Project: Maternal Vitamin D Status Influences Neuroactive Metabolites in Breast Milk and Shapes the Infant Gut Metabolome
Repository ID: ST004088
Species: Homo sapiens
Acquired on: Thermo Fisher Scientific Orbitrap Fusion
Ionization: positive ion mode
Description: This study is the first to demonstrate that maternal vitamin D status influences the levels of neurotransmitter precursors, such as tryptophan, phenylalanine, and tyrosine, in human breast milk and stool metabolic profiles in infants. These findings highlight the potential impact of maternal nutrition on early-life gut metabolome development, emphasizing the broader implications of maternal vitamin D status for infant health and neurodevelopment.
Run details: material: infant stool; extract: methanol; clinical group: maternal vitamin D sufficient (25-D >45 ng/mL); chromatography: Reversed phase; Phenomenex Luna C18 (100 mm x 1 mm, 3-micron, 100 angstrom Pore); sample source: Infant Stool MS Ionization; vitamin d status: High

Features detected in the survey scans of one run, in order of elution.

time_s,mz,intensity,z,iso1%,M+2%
2108,121.9662,4.6e4,-,-,-
2108,544.9860,2.4e4,-,-,-
2108,124.0870,1.2e5,-,-,-
2108,195.9935,9.2e4,-,-,-
2108,123.9644,2.4e4,-,-,-
2108,224.9885,2.2e4,-,-,-
2109,146.9803,1.5e5,1,5,-
2110,165.9829,1.1e5,1,6,-
2110,126.9721,6.8e4,-,-,-
2110,217.1046,2.6e4,-,-,-
2110,142.9668,2.5e4,-,-,-
2110,497.2925,2.3e4,1,32,-
2110,140.9513,3.2e4,-,-,-
2110,643.5862,2.7e4,1,62,-
2111,154.9669,2.4e4,-,-,-
2111,167.9986,5.1e4,-,-,-
2112,129.0547,9.8e4,-,-,-
2116,129.0547,1.1e5,-,-,-
2116,112.5197,2.6e4,-,-,-
2117,519.2980,5.0e4,1,29,-
2117,385.3098,4.2e4,-,-,-
2118,100.0140,2.5e4,-,-,-
2120,483.2769,2.7e4,1,33,-
2121,482.2929,3.5e4,-,-,-
2121,526.3133,3.0e4,-,-,-
2122,500.3035,8.6e4,1,31,-
2122,371.2959,3.5e4,-,-,-
2122,188.9576,4.1e4,-,-,-
2123,500.9560,6.4e4,-,-,-
2124,371.3003,5.0e4,1,30,-
2125,129.0547,1.2e5,-,-,-
2126,371.3287,8.3e4,-,-,-
2126,469.2249,5.5e4,-,-,-
2127,110.5218,2.8e4,-,-,-
2129,545.9536,2.7e4,-,-,-
2130,541.9825,3.3e4,-,-,-
2130,129.0547,1.3e5,-,-,-
2131,115.9641,1.6e5,-,-,-
2131,282.9103,3.0e4,-,-,-
2133,115.9641,1.6e5,-,-,-
